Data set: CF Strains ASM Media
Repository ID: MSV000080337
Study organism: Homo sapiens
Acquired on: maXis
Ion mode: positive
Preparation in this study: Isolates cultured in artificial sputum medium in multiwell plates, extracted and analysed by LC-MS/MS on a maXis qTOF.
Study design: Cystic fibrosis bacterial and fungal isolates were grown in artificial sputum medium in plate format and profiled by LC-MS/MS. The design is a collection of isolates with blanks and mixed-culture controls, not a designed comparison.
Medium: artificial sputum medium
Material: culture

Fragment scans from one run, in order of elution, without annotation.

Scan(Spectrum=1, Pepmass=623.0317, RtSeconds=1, Mz=np.array([623.0306, 558.0161, 541.0128, 540.0064, 477.9900, 475.9946, 455.9844, 415.9733, 393.9709, 331.9561]), ab=np.array([896, 312, 151, 999, 475, 227, 164, 197, 274, 161]))

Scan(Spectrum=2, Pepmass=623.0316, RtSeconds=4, Mz=np.array([623.0305, 558.0168, 541.0088, 540.0058, 477.9880, 475.9926, 457.9817, 455.9861, 413.9754, 393.9704]), ab=np.array([999, 370, 188, 724, 260, 195, 151, 175, 185, 169]))

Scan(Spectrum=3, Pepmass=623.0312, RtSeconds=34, Mz=np.array([623.0308, 558.0127, 541.0016, 540.0047, 477.9874, 475.9940, 455.9828, 415.9727, 413.9776, 290.9296]), ab=np.array([883, 401, 177, 999, 671, 186, 319, 191, 154, 162]))

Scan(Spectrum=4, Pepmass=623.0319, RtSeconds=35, Mz=np.array([623.0302, 558.0154, 541.0054, 540.0048, 477.9896, 455.9856, 415.9687, 413.9757, 393.9687, 331.9519]), ab=np.array([740, 319, 111, 999, 266, 162, 121, 121, 273, 130]))

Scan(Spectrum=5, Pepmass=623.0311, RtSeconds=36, Mz=np.array([623.0319, 558.0190, 541.0040, 540.0039, 477.9898, 475.9948, 455.9901, 415.9752, 393.9671, 331.9485]), ab=np.array([862, 303, 98, 999, 310, 175, 196, 93, 107, 124]))

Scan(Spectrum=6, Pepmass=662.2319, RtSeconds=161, Mz=np.array([662.2292, 660.2404, 529.2945, 448.1117, 361.0423, 345.0388, 326.0227, 276.1285, 136.0332, 127.0518]), ab=np.array([999, 248, 122, 133, 135, 122, 128, 131, 124, 122]))

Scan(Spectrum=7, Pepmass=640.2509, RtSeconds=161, Mz=np.array([640.2471, 622.2430, 523.2124, 307.3433, 292.0719, 282.0759, 130.0561, 113.1079, 111.0456, 105.8869]), ab=np.array([999, 135, 138, 116, 120, 125, 135, 130, 130, 138]))

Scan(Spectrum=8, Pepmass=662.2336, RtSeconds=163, Mz=np.array([662.2310, 660.2336, 630.1641, 596.2174, 499.0924, 432.1212, 379.1135, 334.8574, 125.0721, 111.9608]), ab=np.array([999, 89, 65, 67, 62, 77, 65, 62, 62, 63]))

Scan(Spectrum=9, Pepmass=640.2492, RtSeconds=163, Mz=np.array([640.2511, 622.2397, 393.1398, 379.3961, 359.1244, 324.1419, 297.0549, 288.0634, 235.1242, 109.9694]), ab=np.array([999, 154, 148, 144, 138, 246, 162, 134, 134, 144]))

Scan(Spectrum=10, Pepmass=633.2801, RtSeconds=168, Mz=np.array([633.2808, 566.2438, 532.3542, 430.2354, 425.6892, 394.0748, 355.1856, 273.1635, 110.0824, 97.0290]), ab=np.array([999, 86, 85, 120, 90, 98, 85, 103, 83, 83]))

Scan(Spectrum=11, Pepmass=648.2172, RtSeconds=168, Mz=np.array([648.2214, 566.3040, 470.7090, 464.2192, 349.0384, 228.9383, 195.1279, 189.0997, 189.0641, 147.1098]), ab=np.array([999, 186, 153, 147, 157, 147, 147, 149, 229, 151]))

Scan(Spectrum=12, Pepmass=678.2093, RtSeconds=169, Mz=np.array([678.2117, 676.2467, 465.1062, 435.2002, 422.6924, 418.1803, 332.1423, 166.0553, 155.0862, 125.0655]), ab=np.array([833, 999, 230, 350, 246, 283, 353, 220, 330, 216]))

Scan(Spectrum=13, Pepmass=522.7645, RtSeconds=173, Mz=np.array([360.2006, 342.1630, 332.1443, 314.1705, 314.1378, 242.1458, 240.1293, 217.1190, 211.1425, 109.0272]), ab=np.array([129, 163, 175, 999, 251, 220, 153, 206, 157, 127]))

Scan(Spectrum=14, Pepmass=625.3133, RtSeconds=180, Mz=np.array([625.3145, 623.0320, 622.0305, 589.3055, 559.0219, 558.0140, 541.0108, 540.0068, 477.9901, 455.9893]), ab=np.array([593, 364, 999, 62, 66, 106, 68, 161, 100, 75]))

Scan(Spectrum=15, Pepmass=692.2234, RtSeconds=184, Mz=np.array([692.2184, 648.3434, 525.9896, 424.6814, 413.2564, 392.1795, 299.1573, 235.0698, 225.1049, 116.0701]), ab=np.array([999, 215, 197, 242, 206, 209, 206, 218, 197, 218]))

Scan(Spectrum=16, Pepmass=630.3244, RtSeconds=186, Mz=np.array([630.3234, 628.4353, 628.3961, 428.9932, 415.2163, 391.1985, 387.1976, 245.1359, 244.1297, 227.1003]), ab=np.array([169, 148, 259, 161, 217, 247, 206, 229, 999, 212]))

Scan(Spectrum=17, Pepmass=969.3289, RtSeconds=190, Mz=np.array([964.8047, 367.1139, 350.1122, 261.0957, 206.0738, 187.0594, 172.0700, 171.0645, 164.0963, 98.9811]), ab=np.array([92, 126, 94, 999, 304, 162, 144, 659, 109, 95]))

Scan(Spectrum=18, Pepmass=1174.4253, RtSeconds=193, Mz=np.array([465.1609, 429.1368, 367.1242, 351.1348, 262.0969, 261.0979, 205.0725, 171.0663, 169.0530, 111.0429]), ab=np.array([144, 96, 142, 95, 106, 999, 347, 405, 102, 106]))

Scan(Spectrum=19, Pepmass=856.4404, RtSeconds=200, Mz=np.array([856.4373, 710.3806, 709.3704, 644.3259, 644.0078, 643.3281, 496.2784, 398.2090, 397.2062, 284.1228]), ab=np.array([317, 230, 246, 769, 304, 999, 398, 335, 496, 282]))

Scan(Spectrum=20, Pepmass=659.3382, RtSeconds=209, Mz=np.array([657.3153, 490.2359, 415.2346, 245.1126, 240.0974, 231.1150, 217.1359, 143.1212, 104.0621, 84.0432]), ab=np.array([147, 152, 158, 999, 158, 143, 212, 150, 139, 165]))

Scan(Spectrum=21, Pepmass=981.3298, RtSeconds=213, Mz=np.array([899.1065, 789.2640, 409.1337, 315.1040, 290.0914, 261.0985, 205.0726, 204.7770, 171.0668, 162.0562]), ab=np.array([173, 152, 200, 173, 162, 999, 626, 162, 441, 162]))

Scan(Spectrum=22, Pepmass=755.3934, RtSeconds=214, Mz=np.array([597.2991, 544.2743, 527.2449, 443.2671, 441.2488, 440.2485, 437.2130, 229.1536, 213.1035, 212.1023]), ab=np.array([186, 247, 177, 213, 310, 999, 169, 840, 209, 353]))

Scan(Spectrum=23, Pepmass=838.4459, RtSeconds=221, Mz=np.array([838.4434, 610.3511, 609.3436, 595.3287, 594.3301, 366.2163, 365.2190, 337.2239, 230.1488, 230.1164]), ab=np.array([742, 311, 313, 563, 999, 207, 550, 317, 166, 168]))

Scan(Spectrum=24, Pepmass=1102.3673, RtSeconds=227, Mz=np.array([789.2576, 627.2015, 609.1988, 367.1209, 262.0970, 261.0963, 205.0680, 171.0644, 124.1602, 111.0436]), ab=np.array([123, 115, 123, 225, 265, 999, 173, 839, 109, 118]))

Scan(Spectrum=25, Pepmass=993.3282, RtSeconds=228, Mz=np.array([891.1544, 628.2120, 616.2299, 415.1125, 262.0975, 261.0956, 205.0709, 171.0662, 111.0431, 85.0375]), ab=np.array([111, 113, 123, 118, 295, 999, 205, 370, 109, 134]))

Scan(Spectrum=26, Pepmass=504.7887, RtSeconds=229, Mz=np.array([468.2476, 356.2165, 231.1166, 230.1122, 226.1156, 213.0854, 212.1094, 198.1300, 129.9043, 110.1009]), ab=np.array([228, 149, 166, 999, 252, 372, 142, 166, 132, 147]))

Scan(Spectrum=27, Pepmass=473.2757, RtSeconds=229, Mz=np.array([421.1122, 258.1606, 230.1626, 229.1541, 226.1796, 217.1315, 213.1239, 198.8777, 183.1505, 74.0983]), ab=np.array([159, 161, 306, 999, 161, 340, 159, 185, 229, 149]))

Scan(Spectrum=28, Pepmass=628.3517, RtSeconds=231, Mz=np.array([383.2296, 286.1781, 270.1433, 245.1291, 230.1612, 229.1543, 218.1445, 217.1320, 183.1470, 155.0836]), ab=np.array([999, 319, 226, 187, 297, 818, 168, 303, 178, 300]))

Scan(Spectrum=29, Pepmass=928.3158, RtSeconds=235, Mz=np.array([627.2065, 522.1888, 521.1827, 519.1634, 262.1005, 261.0974, 205.0712, 171.0648, 129.0544, 86.0321]), ab=np.array([114, 92, 108, 83, 162, 999, 194, 723, 170, 87]))

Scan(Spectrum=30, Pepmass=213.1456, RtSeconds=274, Mz=np.array([197.0849, 184.0751, 172.0740, 159.0675, 145.0482, 142.9897, 135.0937, 130.0647, 120.0421, 92.0506]), ab=np.array([99, 179, 166, 999, 100, 97, 95, 353, 94, 99]))

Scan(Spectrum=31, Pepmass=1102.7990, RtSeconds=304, Mz=np.array([565.8949, 564.8975, 563.8953, 562.8954, 561.9009, 560.8954, 543.9128, 542.9091, 540.9123, 538.9080]), ab=np.array([149, 602, 272, 999, 172, 486, 136, 294, 288, 124]))

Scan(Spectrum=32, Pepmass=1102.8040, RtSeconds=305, Mz=np.array([564.8965, 563.8995, 562.8956, 561.9052, 560.8972, 543.9189, 542.9120, 541.9150, 540.9138, 538.9155]), ab=np.array([402, 351, 999, 305, 682, 186, 399, 110, 288, 97]))

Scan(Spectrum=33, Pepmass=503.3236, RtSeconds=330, Mz=np.array([409.2167, 315.0405, 261.1661, 260.1654, 245.1728, 244.1687, 242.1563, 131.0032, 124.1070, 95.0498]), ab=np.array([88, 85, 239, 581, 143, 999, 114, 82, 85, 82]))

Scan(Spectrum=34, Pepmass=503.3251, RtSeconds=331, Mz=np.array([398.9192, 325.0148, 261.2067, 261.1702, 260.1639, 259.9712, 245.1700, 244.1703, 242.1534, 211.1318]), ab=np.array([113, 124, 114, 436, 946, 122, 405, 999, 102, 104]))

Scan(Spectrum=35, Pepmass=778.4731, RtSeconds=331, Mz=np.array([739.1071, 684.0793, 262.1728, 261.1728, 260.1645, 188.1412, 158.0618, 142.9539, 80.0125, 60.9328]), ab=np.array([85, 104, 90, 270, 999, 84, 84, 92, 84, 101]))

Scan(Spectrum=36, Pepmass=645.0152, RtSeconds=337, Mz=np.array([429.2171, 409.1613, 298.2053, 261.1690, 260.1633, 256.1713, 218.9056, 216.1241, 149.0133, 98.9890]), ab=np.array([102, 196, 77, 204, 999, 123, 74, 151, 72, 76]))

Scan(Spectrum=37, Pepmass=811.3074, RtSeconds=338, Mz=np.array([428.1438, 427.1359, 426.1402, 425.1356, 425.0169, 409.1593, 399.3326, 254.9670, 205.0758, 202.8529]), ab=np.array([55, 143, 294, 999, 50, 104, 59, 46, 51, 53]))

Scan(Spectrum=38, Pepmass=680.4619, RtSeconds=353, Mz=np.array([680.4634, 623.0485, 622.0394, 527.0878, 505.2307, 482.2243, 414.2786, 348.8933, 149.0084, 129.0989]), ab=np.array([999, 515, 678, 345, 345, 339, 496, 358, 333, 371]))

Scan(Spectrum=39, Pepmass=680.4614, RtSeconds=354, Mz=np.array([680.4623, 622.0269, 477.1961, 437.2008, 425.2383, 358.7987, 293.0343, 289.0294, 194.0742, 164.9812]), ab=np.array([999, 199, 172, 243, 182, 169, 216, 179, 226, 213]))

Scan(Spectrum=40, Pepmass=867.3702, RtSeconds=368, Mz=np.array([456.1727, 455.1707, 454.1708, 453.9380, 453.2540, 453.1676, 438.1942, 437.1906, 348.9940, 201.0873]), ab=np.array([44, 178, 277, 35, 40, 999, 60, 103, 35, 37]))

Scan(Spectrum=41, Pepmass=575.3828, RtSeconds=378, Mz=np.array([410.3920, 350.8385, 313.2741, 305.1939, 289.1989, 288.1954, 288.1358, 251.1189, 172.0723, 148.9722]), ab=np.array([121, 121, 145, 96, 254, 999, 129, 108, 113, 101]))

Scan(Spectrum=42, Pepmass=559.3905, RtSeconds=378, Mz=np.array([417.3030, 408.9557, 345.1685, 289.1996, 288.1956, 287.1769, 272.1990, 270.1835, 250.1528, 245.2566]), ab=np.array([126, 115, 109, 130, 412, 113, 999, 511, 109, 117]))

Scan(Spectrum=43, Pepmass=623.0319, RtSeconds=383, Mz=np.array([623.0319, 558.0162, 541.0054, 540.0045, 477.9884, 475.9964, 455.9853, 415.9741, 331.9526, 309.9505]), ab=np.array([999, 261, 143, 702, 288, 255, 126, 153, 107, 103]))

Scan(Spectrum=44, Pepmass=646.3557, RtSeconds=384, Mz=np.array([461.2175, 449.2594, 314.2753, 313.2726, 202.1118, 177.1259, 173.0218, 162.0763, 155.0122, 97.0310]), ab=np.array([109, 244, 373, 999, 105, 109, 139, 518, 132, 117]))

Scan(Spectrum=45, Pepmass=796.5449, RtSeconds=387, Mz=np.array([796.5463, 731.9532, 731.3564, 697.9911, 687.3655, 617.0546, 616.8571, 554.2037, 508.1574, 471.3345]), ab=np.array([999, 356, 343, 343, 392, 343, 343, 337, 343, 380]))

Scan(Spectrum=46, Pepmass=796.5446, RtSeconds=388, Mz=np.array([796.5479, 793.4899, 606.2045, 522.2706, 453.1797, 451.1508, 348.2402, 313.3490, 219.1497, 169.0193]), ab=np.array([999, 322, 322, 331, 361, 307, 346, 317, 312, 302]))

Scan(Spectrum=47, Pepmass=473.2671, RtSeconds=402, Mz=np.array([449.2016, 434.2460, 433.2323, 415.2209, 353.2580, 353.1059, 314.2756, 313.2731, 140.0716, 137.0694]), ab=np.array([39, 82, 999, 149, 43, 40, 37, 147, 45, 37]))

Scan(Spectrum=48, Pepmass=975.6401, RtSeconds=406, Mz=np.array([529.2583, 518.3254, 502.2818, 499.2589, 497.3443, 496.3375, 476.2771, 466.8270, 436.2742, 184.0736]), ab=np.array([195, 483, 157, 228, 365, 999, 153, 163, 174, 200]))

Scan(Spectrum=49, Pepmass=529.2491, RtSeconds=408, Mz=np.array([529.2438, 487.3282, 438.2023, 437.2021, 435.1583, 387.2910, 340.2961, 339.2876, 242.1626, 198.9741]), ab=np.array([224, 155, 184, 431, 158, 264, 167, 153, 148, 999]))

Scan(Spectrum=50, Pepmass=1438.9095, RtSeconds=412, Mz=np.array([1026.6726, 959.6055, 784.5657, 502.2943, 485.2505, 482.8582, 481.3147, 480.3059, 380.1986, 184.0792]), ab=np.array([87, 247, 123, 161, 112, 129, 150, 999, 129, 144]))

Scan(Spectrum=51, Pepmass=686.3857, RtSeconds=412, Mz=np.array([569.2043, 354.3090, 353.3039, 247.0579, 162.0742, 150.0270, 144.0638, 129.0878, 121.9376, 95.0867]), ab=np.array([141, 296, 999, 165, 627, 170, 144, 157, 168, 148]))

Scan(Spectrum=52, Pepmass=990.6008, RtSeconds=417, Mz=np.array([482.3492, 482.3054, 481.3130, 480.3047, 462.2900, 419.2551, 339.2887, 262.1908, 198.0543, 183.1766]), ab=np.array([113, 133, 339, 999, 331, 101, 243, 110, 116, 100]))

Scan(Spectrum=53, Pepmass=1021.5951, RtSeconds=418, Mz=np.array([633.1670, 549.2436, 512.3558, 493.2852, 340.2878, 339.2876, 324.2629, 184.0818, 155.0128, 131.0078]), ab=np.array([130, 123, 201, 151, 304, 999, 121, 151, 233, 147]))

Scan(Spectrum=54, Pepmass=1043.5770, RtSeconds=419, Mz=np.array([854.0456, 782.5618, 640.4708, 623.3168, 555.2637, 535.2859, 534.2868, 533.2841, 522.3661, 502.2968]), ab=np.array([116, 111, 101, 91, 91, 140, 436, 999, 116, 106]))

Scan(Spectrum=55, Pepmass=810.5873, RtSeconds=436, Mz=np.array([605.5408, 577.5056, 553.2593, 349.2615, 283.0119, 185.0826, 184.0735, 169.1436, 146.9844, 89.0638]), ab=np.array([163, 175, 159, 157, 138, 147, 999, 142, 153, 194]))

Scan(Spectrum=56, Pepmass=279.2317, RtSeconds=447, Mz=np.array([263.0934, 226.1202, 201.0455, 149.0244, 135.9246, 122.0497, 122.0268, 121.0294, 111.0480, 90.0459]), ab=np.array([107, 103, 112, 999, 109, 126, 95, 114, 116, 101]))

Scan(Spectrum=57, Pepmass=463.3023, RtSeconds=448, Mz=np.array([463.3033, 289.8547, 240.1377, 219.0794, 202.1091, 188.0681, 184.0766, 180.9079, 166.0939, 111.0416]), ab=np.array([999, 98, 87, 90, 112, 87, 84, 103, 107, 75]))

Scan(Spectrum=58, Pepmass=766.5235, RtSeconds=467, Mz=np.array([763.5049, 748.5124, 607.4889, 589.4775, 508.4001, 507.4037, 467.3874, 277.2173, 185.0817, 184.0728]), ab=np.array([185, 176, 244, 255, 213, 539, 160, 143, 244, 999]))

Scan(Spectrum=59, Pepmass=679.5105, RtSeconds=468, Mz=np.array([402.3738, 353.2645, 353.1285, 352.2521, 351.2512, 351.1739, 317.0128, 309.0400, 184.9946, 184.0727]), ab=np.array([126, 193, 120, 344, 999, 131, 120, 148, 130, 274]))

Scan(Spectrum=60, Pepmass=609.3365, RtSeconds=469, Mz=np.array([609.3389, 470.4035, 469.3749, 467.3734, 311.2560, 293.2083, 198.1554, 121.0612, 111.0898, 81.0706]), ab=np.array([999, 99, 118, 230, 143, 114, 101, 111, 113, 106]))

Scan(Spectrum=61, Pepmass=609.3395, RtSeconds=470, Mz=np.array([609.3405, 594.5406, 469.3862, 467.3703, 319.1649, 282.2769, 279.2227, 164.0840, 155.1047, 119.0835]), ab=np.array([999, 52, 77, 124, 56, 69, 55, 54, 61, 86]))

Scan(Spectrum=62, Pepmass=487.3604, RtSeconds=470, Mz=np.array([487.3611, 473.1799, 425.2061, 381.8947, 358.0203, 310.1978, 213.0169, 198.0939, 151.1493, 105.0338]), ab=np.array([999, 172, 169, 129, 148, 143, 169, 136, 136, 129]))

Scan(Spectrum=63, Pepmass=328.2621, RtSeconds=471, Mz=np.array([328.2632, 326.2443, 270.1856, 226.0932, 198.0911, 185.0830, 184.0755, 172.0752, 160.0707, 159.0694]), ab=np.array([999, 176, 90, 93, 96, 119, 256, 370, 113, 333]))

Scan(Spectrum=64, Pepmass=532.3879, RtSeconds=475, Mz=np.array([532.3922, 475.1615, 465.8226, 445.2511, 293.1637, 258.1032, 249.0629, 235.1610, 124.1093, 98.9832]), ab=np.array([999, 491, 467, 458, 450, 483, 516, 500, 508, 590]))

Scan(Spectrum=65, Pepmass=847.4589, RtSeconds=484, Mz=np.array([661.6027, 531.2402, 495.2588, 378.2683, 377.2660, 269.2743, 265.1476, 184.0715, 146.9820, 133.0841]), ab=np.array([140, 121, 136, 529, 999, 121, 113, 861, 119, 111]))

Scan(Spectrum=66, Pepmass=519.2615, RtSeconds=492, Mz=np.array([519.2614, 517.3676, 363.1711, 267.1520, 260.1661, 257.0282, 251.1631, 251.0421, 239.1372, 136.0570]), ab=np.array([999, 65, 164, 73, 60, 96, 64, 111, 63, 59]))

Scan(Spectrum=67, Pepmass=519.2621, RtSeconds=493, Mz=np.array([519.2631, 516.3575, 501.2672, 421.0882, 322.3082, 307.1082, 138.0533, 130.0654, 114.0955, 111.0458]), ab=np.array([999, 156, 128, 119, 160, 152, 108, 160, 139, 121]))

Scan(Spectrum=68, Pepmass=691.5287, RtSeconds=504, Mz=np.array([691.5308, 551.5015, 405.2196, 380.2646, 363.2839, 360.2465, 359.2360, 313.2740, 239.2376, 184.0706]), ab=np.array([999, 378, 215, 198, 241, 182, 184, 674, 299, 705]))

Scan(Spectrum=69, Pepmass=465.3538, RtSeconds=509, Mz=np.array([465.3547, 435.3322, 375.2186, 368.3533, 353.2324, 311.2938, 268.1143, 233.1594, 210.1972, 107.0849]), ab=np.array([999, 90, 95, 274, 109, 159, 92, 106, 108, 101]))

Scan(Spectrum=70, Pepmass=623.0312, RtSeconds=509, Mz=np.array([623.0330, 558.0197, 541.0074, 540.0064, 477.9854, 475.9944, 457.9899, 455.9823, 393.9685, 184.0721]), ab=np.array([999, 317, 168, 630, 272, 154, 131, 219, 138, 316]))

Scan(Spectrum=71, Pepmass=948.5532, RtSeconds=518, Mz=np.array([832.5698, 763.3607, 651.2728, 650.3860, 650.2792, 554.5507, 517.2357, 389.1838, 379.2785, 262.1056]), ab=np.array([257, 437, 534, 263, 999, 183, 263, 440, 221, 744]))

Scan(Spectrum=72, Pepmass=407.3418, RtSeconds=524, Mz=np.array([407.3428, 288.1617, 264.2668, 237.1406, 213.9404, 184.0721, 182.0813, 131.0739, 118.0725, 65.0966]), ab=np.array([999, 72, 166, 73, 81, 145, 123, 98, 74, 78]))

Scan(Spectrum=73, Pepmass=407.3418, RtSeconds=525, Mz=np.array([407.3421, 347.2174, 264.2667, 196.0899, 195.0940, 184.0741, 182.0849, 124.9977, 103.0527, 95.0866]), ab=np.array([999, 81, 121, 88, 72, 234, 212, 134, 68, 69]))

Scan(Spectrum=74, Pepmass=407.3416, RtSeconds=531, Mz=np.array([407.3408, 405.3819, 307.2394, 264.3038, 264.2680, 262.1719, 184.0717, 182.0844, 121.0678, 109.0980]), ab=np.array([999, 51, 55, 51, 79, 55, 114, 102, 52, 52]))

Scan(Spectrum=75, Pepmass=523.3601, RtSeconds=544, Mz=np.array([523.3603, 314.2740, 313.2717, 301.2167, 233.1080, 213.0979, 212.0942, 211.0928, 139.0758, 110.1176]), ab=np.array([999, 141, 310, 80, 86, 81, 153, 843, 88, 84]))

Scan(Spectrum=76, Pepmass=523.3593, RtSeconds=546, Mz=np.array([523.3566, 426.4034, 375.9622, 313.2729, 286.1741, 268.1193, 264.2600, 211.0942, 106.9636, 89.0600]), ab=np.array([999, 103, 114, 174, 106, 100, 162, 314, 109, 106]))

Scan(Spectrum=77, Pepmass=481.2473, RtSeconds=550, Mz=np.array([481.2478, 479.3960, 425.1833, 373.1960, 326.2922, 297.2965, 168.1754, 125.0945, 123.0817, 116.0422]), ab=np.array([999, 136, 151, 145, 141, 138, 164, 201, 138, 151]))

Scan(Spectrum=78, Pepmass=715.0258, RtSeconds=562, Mz=np.array([578.5213, 577.5195, 576.5034, 575.5007, 339.2878, 233.1726, 186.1242, 184.0736, 175.1338, 117.0905]), ab=np.array([193, 999, 80, 80, 45, 86, 30, 309, 44, 58]))

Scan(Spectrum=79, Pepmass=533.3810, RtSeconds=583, Mz=np.array([533.3804, 339.2892, 264.2727, 233.0836, 222.1215, 221.1157, 197.0905, 195.0992, 137.0950, 81.0705]), ab=np.array([999, 157, 170, 123, 130, 150, 126, 208, 130, 141]))

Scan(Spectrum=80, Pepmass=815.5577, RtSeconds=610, Mz=np.array([813.6107, 812.6104, 812.5197, 811.5768, 245.1693, 215.1434, 186.1262, 184.0719, 175.1332, 117.0914]), ab=np.array([164, 260, 155, 128, 129, 274, 324, 999, 343, 588]))

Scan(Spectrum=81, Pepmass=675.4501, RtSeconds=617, Mz=np.array([675.4435, 673.5025, 672.5021, 577.5175, 311.1926, 200.1132, 177.1177, 157.1212, 149.1300, 117.0917]), ab=np.array([373, 999, 221, 246, 211, 221, 230, 204, 246, 240]))

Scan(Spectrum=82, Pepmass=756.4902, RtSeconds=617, Mz=np.array([615.5005, 533.3293, 322.2261, 258.1583, 203.1264, 185.0759, 184.0736, 145.0845, 117.0914, 87.0448]), ab=np.array([43, 40, 41, 56, 57, 48, 999, 42, 49, 49]))

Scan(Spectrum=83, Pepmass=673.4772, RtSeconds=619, Mz=np.array([671.4817, 669.4109, 578.5283, 577.5323, 575.5102, 233.1792, 157.1219, 117.0917, 87.0466, 80.9470]), ab=np.array([715, 492, 463, 579, 685, 463, 999, 502, 883, 381]))

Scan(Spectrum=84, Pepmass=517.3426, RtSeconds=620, Mz=np.array([515.3539, 419.2300, 365.1740, 364.1760, 363.1721, 307.1077, 260.1608, 252.0530, 251.0460, 151.8881]), ab=np.array([258, 117, 149, 225, 999, 813, 155, 154, 321, 66]))

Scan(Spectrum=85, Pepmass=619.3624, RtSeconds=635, Mz=np.array([619.3659, 617.5119, 558.0110, 540.0049, 477.9885, 475.9909, 455.9838, 415.9680, 264.2675, 226.9784]), ab=np.array([631, 187, 558, 999, 386, 296, 394, 254, 217, 175]))

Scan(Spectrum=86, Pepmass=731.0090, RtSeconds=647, Mz=np.array([728.5544, 728.4988, 591.5324, 590.5178, 589.5234, 235.1576, 185.0718, 184.0734, 177.1189, 157.1223]), ab=np.array([187, 201, 432, 210, 453, 293, 167, 999, 283, 343]))

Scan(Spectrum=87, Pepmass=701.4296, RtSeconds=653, Mz=np.array([701.4311, 641.5153, 605.5534, 603.5316, 521.4963, 265.2720, 264.2676, 252.2705, 184.0737, 120.9694]), ab=np.array([999, 53, 82, 60, 51, 99, 471, 95, 562, 77]))

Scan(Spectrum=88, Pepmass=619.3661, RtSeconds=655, Mz=np.array([619.3632, 553.3819, 540.0055, 477.9936, 475.9893, 455.9836, 415.9706, 413.9760, 393.9722, 331.9558]), ab=np.array([841, 370, 999, 435, 377, 553, 432, 413, 531, 391]))

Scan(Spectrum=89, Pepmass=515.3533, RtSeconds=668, Mz=np.array([515.3511, 470.3817, 430.0852, 374.2991, 343.3061, 308.8092, 284.2573, 255.8949, 217.1857, 47.9575]), ab=np.array([999, 186, 131, 170, 124, 135, 170, 152, 131, 161]))

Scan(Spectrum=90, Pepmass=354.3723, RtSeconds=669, Mz=np.array([354.3741, 352.3590, 264.2647, 243.0480, 242.2461, 211.1147, 181.1940, 114.0975, 102.0896, 88.0782]), ab=np.array([999, 112, 134, 157, 116, 131, 121, 136, 183, 123]))

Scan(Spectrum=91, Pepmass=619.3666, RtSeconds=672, Mz=np.array([619.3695, 558.0250, 540.0055, 477.9854, 476.0060, 415.9680, 393.9760, 351.9731, 264.2667, 262.2517]), ab=np.array([856, 275, 396, 390, 278, 296, 340, 261, 999, 492]))

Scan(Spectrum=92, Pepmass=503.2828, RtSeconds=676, Mz=np.array([503.2855, 501.3896, 500.5545, 458.3655, 457.3362, 457.2852, 373.7142, 350.3131, 195.0945, 179.1393]), ab=np.array([999, 147, 202, 173, 179, 390, 147, 170, 179, 167]))

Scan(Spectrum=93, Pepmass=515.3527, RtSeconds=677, Mz=np.array([515.3497, 513.4238, 477.4128, 471.7831, 471.3601, 426.8052, 313.1590, 297.1659, 256.2730, 140.9172]), ab=np.array([999, 116, 104, 108, 120, 187, 112, 122, 128, 102]))

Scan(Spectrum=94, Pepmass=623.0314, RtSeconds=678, Mz=np.array([623.0316, 620.3668, 619.3741, 558.0157, 540.0033, 475.9914, 393.9729, 280.2606, 265.2734, 262.2523]), ab=np.array([939, 261, 194, 347, 999, 255, 182, 176, 257, 384]))

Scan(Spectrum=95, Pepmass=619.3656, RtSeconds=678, Mz=np.array([619.3694, 558.0151, 540.0081, 478.0015, 475.9896, 455.9790, 391.9860, 280.2661, 263.2574, 262.2521]), ab=np.array([999, 512, 899, 705, 391, 325, 252, 328, 301, 678]))

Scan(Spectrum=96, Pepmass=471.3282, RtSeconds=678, Mz=np.array([471.3227, 445.2759, 428.3098, 428.2600, 369.1172, 214.8890, 184.8864, 174.0518, 166.1091, 133.1024]), ab=np.array([999, 154, 131, 128, 131, 128, 154, 174, 142, 142]))

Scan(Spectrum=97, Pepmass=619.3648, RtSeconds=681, Mz=np.array([619.3681, 558.0191, 540.0048, 477.9862, 415.9666, 413.9752, 393.9763, 282.2732, 263.2510, 262.2523]), ab=np.array([999, 292, 828, 208, 262, 237, 213, 225, 250, 655]))

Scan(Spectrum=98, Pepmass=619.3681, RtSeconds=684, Mz=np.array([619.3644, 558.0155, 540.0061, 477.9885, 415.9751, 393.9698, 280.2569, 262.2522, 186.1212, 88.9401]), ab=np.array([836, 407, 999, 247, 410, 407, 275, 516, 234, 256]))

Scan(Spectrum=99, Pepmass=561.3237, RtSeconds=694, Mz=np.array([561.3251, 559.5103, 559.3807, 515.3219, 427.2208, 310.3098, 282.2796, 265.2630, 264.2709, 185.1191]), ab=np.array([999, 382, 386, 204, 173, 200, 303, 248, 353, 167]))

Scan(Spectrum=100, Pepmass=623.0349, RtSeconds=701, Mz=np.array([623.0313, 619.3627, 558.0120, 540.0062, 477.9897, 475.9893, 455.9873, 331.9467, 283.2793, 264.2679]), ab=np.array([726, 250, 276, 999, 271, 305, 336, 273, 287, 266]))
